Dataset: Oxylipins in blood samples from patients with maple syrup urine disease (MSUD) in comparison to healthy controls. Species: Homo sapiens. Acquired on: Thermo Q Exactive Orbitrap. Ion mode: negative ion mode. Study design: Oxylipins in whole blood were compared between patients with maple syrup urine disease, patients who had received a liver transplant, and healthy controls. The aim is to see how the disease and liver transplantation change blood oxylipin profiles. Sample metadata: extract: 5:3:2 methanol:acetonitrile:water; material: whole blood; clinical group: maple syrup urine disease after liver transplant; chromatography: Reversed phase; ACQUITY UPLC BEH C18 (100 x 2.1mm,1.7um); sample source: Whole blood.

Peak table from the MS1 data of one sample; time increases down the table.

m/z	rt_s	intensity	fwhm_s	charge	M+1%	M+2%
688.277	140	9.8e4	9	-	-	-
299.150	140	8.4e4	29	-	-	-
239.092	140	8.2e4	5	-	-	-
127.039	140	7.4e4	3	-	-	-
446.197	140	4.2e5	5	-	-	-
405.192	140	2.1e5	3	-	-	-
654.270	140	1.4e5	9	-	-	-
473.953	140	8.2e4	104	-	-	-
541.266	140	7.6e4	3	-	-	-
447.261	140	6.2e4	12	-	-	-
427.180	140	6.0e4	3	-	-	-
464.207	140	5.8e4	4	-	-	-
636.281	140	5.8e4	14	-	-	-
255.135	140	5.5e4	8	-	-	-
127.037	141	7.4e4	11	-	-	-
586.198	141	7.1e4	2	-	-	-
463.256	141	3.2e5	6	1	28	-
592.290	141	3.1e5	12	1	28	-
225.113	141	2.7e5	7	-	-	-
215.129	141	1.2e5	5	-	-	-
480.178	141	1.1e5	4	-	-	-
447.201	141	9.7e4	5	-	-	-
188.071	141	8.9e4	3	-	-	-
612.316	142	2.6e5	8	1	29	-
329.115	142	2.4e5	7	-	-	-
514.285	142	2.1e5	3	1	31	-
315.099	142	1.4e5	18	-	-	-
608.285	142	1.4e5	28	1	35	-
289.123	142	1.4e5	9	-	-	-
508.232	142	1.1e5	4	-	-	-
198.040	142	9.2e4	44	-	-	-
130.065	142	9.1e4	4	-	-	-
654.327	142	8.9e4	27	-	-	-
686.297	142	8.7e4	10	-	-	-
203.128	142	8.2e4	4	-	-	-
524.264	142	8.1e4	11	-	-	-
602.193	142	7.5e4	6	-	-	-
329.161	142	7.3e4	32	-	-	-
522.189	142	7.2e4	1	-	-	-
237.113	142	6.9e4	16	-	-	-
336.658	142	6.5e4	4	-	-	-
303.138	142	6.4e4	2	-	-	-
720.302	142	6.3e4	5	-	-	-
286.970	142	5.8e4	88	-	-	-
632.287	142	3.0e5	10	-	-	-
327.652	142	1.9e5	4	2	35	-
113.023	142	1.4e5	178	-	-	-
558.213	142	1.1e5	3	-	-	-
490.223	142	8.4e4	4	-	-	-
345.110	142	7.7e4	31	-	-	-
460.213	142	7.1e4	5	-	-	-
203.004	142	6.8e4	97	-	-	-
211.134	142	6.4e4	7	-	-	-
375.156	142	5.9e4	1	-	-	-
377.921	143	2.0e5	78	-	-	-
590.239	143	1.2e5	11	-	-	-
399.203	143	9.8e4	26	-	-	-
594.270	143	7.0e4	13	-	-	-
616.253	143	6.4e4	10	-	-	-
385.224	143	5.2e5	26	-	-	-
526.279	143	3.1e5	4	1	32	-
340.154	143	7.6e4	2	-	-	-
391.152	143	6.8e4	2	-	-	-
520.174	143	6.2e4	4	-	-	-
207.102	143	6.0e4	10	-	-	-
387.185	143	4.9e5	3	1	22	-
498.192	143	3.7e5	4	1	22	-
160.975	143	1.9e5	7	-	-	-
481.245	143	1.6e5	4	1	29	-
421.188	143	1.3e5	5	-	-	-
544.234	143	1.3e5	5	-	-	-
344.655	143	1.1e5	7	2	63	-
690.318	143	9.0e4	4	-	-	-
255.124	143	7.9e4	32	-	-	-
538.243	143	7.1e4	2	-	-	-
139.112	143	6.2e4	2	-	-	-
245.139	144	2.3e5	12	-	-	-
301.120	144	6.5e4	13	-	-	-
182.988	144	1.1e5	17	-	-	-
221.118	144	9.3e4	5	-	-	-
127.075	144	1.1e5	11	-	-	-
223.028	145	1.6e5	4	-	-	-
632.247	145	1.4e5	8	-	-	-
631.242	145	1.3e5	3	-	-	-
541.266	145	1.2e5	3	-	-	-
676.313	145	1.0e5	7	-	-	-
216.106	145	9.4e4	3	-	-	-
269.140	145	6.4e4	29	-	-	-
547.252	145	5.8e4	7	-	-	-
472.213	145	2.8e5	4	1	25	-
257.140	145	2.2e5	13	-	-	-
160.975	145	1.7e5	2	-	-	-
484.734	145	1.5e5	4	2	54	-
287.108	145	1.2e5	4	-	-	-
633.290	145	1.1e5	8	-	-	-
570.249	145	1.0e5	11	-	-	-
161.012	145	1.0e5	94	-	-	-
341.197	145	1.0e5	10	-	-	-
429.213	145	1.0e5	13	-	-	-
365.143	145	9.6e4	3	-	-	-
510.189	145	9.1e4	9	-	-	-
127.039	145	8.6e4	80	-	-	-
653.315	145	7.5e4	10	-	-	-
539.250	145	6.7e4	2	-	-	-
271.119	145	6.4e4	9	-	-	-
191.107	145	1.4e5	4	-	-	-
529.267	145	5.7e4	4	-	-	-
385.170	146	1.9e5	3	-	-	-
357.110	146	1.0e5	6	-	-	-
572.264	146	9.9e4	17	-	-	-
464.302	146	8.2e4	3	-	-	-
221.154	146	7.2e4	4	-	-	-
335.102	146	4.4e5	3	1	15	-
213.113	146	3.4e5	6	-	-	-
269.130	146	2.9e5	4	1	15	-
652.311	146	2.2e5	9	-	-	-
235.098	146	9.7e4	3	-	-	-
257.080	146	7.2e4	3	-	-	-
373.105	146	5.8e4	6	-	-	-
528.264	147	1.8e5	4	-	-	-
202.116	147	7.7e4	7	-	-	-
227.129	147	4.8e5	6	1	15	-
160.975	147	1.7e5	4	-	-	-
594.306	147	1.4e5	27	1	33	-
527.213	147	1.3e5	3	-	-	-
263.628	147	1.2e5	4	-	-	-
488.193	147	1.0e5	3	-	-	-
470.197	147	9.9e4	4	-	-	-
473.107	147	9.5e4	4	-	-	-
512.269	147	5.9e4	2	-	-	-
253.098	148	2.2e5	3	1	19	-
343.130	148	1.5e5	3	-	-	-
236.096	148	1.2e5	6	-	-	-
386.227	148	1.2e5	25	-	-	-
518.218	148	9.6e4	5	-	-	-
624.339	148	8.9e4	3	-	-	-
311.666	148	6.1e4	2	-	-	-
424.155	149	1.9e5	6	-	-	-
131.034	149	1.6e5	121	-	-	-
524.205	149	1.5e5	4	-	-	-
472.662	149	9.8e4	4	-	-	-
639.247	149	6.7e4	2	-	-	-
317.071	149	3.4e5	3	1	12	34
273.135	149	2.3e5	4	-	-	-
395.087	149	2.1e5	3	-	-	-
496.274	149	1.8e5	3	1	27	-
295.089	149	1.8e5	2	-	-	-
373.093	149	1.5e5	3	-	-	-
357.089	149	1.2e5	2	-	-	-
379.062	149	1.2e5	3	-	-	-
361.038	149	1.0e5	2	-	-	-
457.058	149	9.7e4	2	-	-	-
367.159	149	8.6e4	3	-	-	-
227.090	149	8.2e4	3	-	-	-
640.333	149	7.2e4	2	-	-	-
371.126	149	7.0e4	3	-	-	-
297.086	149	6.7e4	2	-	-	-
389.071	149	3.2e5	3	-	-	-
245.082	149	2.9e5	4	-	-	-
428.206	149	2.5e5	2	-	-	-
341.115	149	1.4e5	3	-	-	-
519.233	149	1.4e5	2	1	33	-
201.092	149	1.2e5	4	-	-	-
316.030	149	9.1e4	2	-	-	-
195.102	149	9.0e4	11	-	-	-
389.197	149	6.8e4	36	-	-	-
271.228	149	5.6e4	8	-	-	-
359.038	149	5.6e4	1	-	-	-
379.072	149	5.5e4	1	-	-	-
228.160	150	2.4e5	6	-	-	-
365.197	150	3.1e5	5	1	24	-
522.248	151	1.2e5	4	-	-	-
345.228	151	9.5e4	16	-	-	-
316.159	151	8.1e4	10	-	-	-
556.234	151	7.5e4	12	-	-	-
582.249	151	6.3e4	2	-	-	-
340.153	151	3.6e5	3	-	-	-
139.112	151	8.4e4	4	-	-	-
153.091	152	5.9e4	15	-	-	-
230.140	152	8.0e4	5	-	-	-
279.614	152	3.2e5	6	2	31	-
211.097	152	1.1e5	15	-	-	-
371.190	152	1.1e5	4	-	-	-
632.204	152	7.4e4	3	-	-	-
510.189	152	7.2e4	3	-	-	-
229.054	153	9.3e4	4	-	-	-
327.146	153	7.4e4	5	-	-	-
461.240	153	3.0e5	14	1	24	-
143.049	153	2.5e5	4	-	-	-
160.975	153	1.8e5	3	-	-	-
634.302	153	1.5e5	24	1	33	-
678.269	153	1.2e5	4	-	-	-
195.138	153	6.7e4	10	-	-	-
159.978	153	2.8e5	157	-	-	-
231.066	153	1.5e5	4	-	-	-
239.129	153	1.4e5	4	-	-	-
183.138	153	1.1e5	5	-	-	-
262.621	153	1.1e5	8	-	-	-
492.178	154	2.0e5	3	-	-	-
526.249	154	1.6e5	4	1	33	-
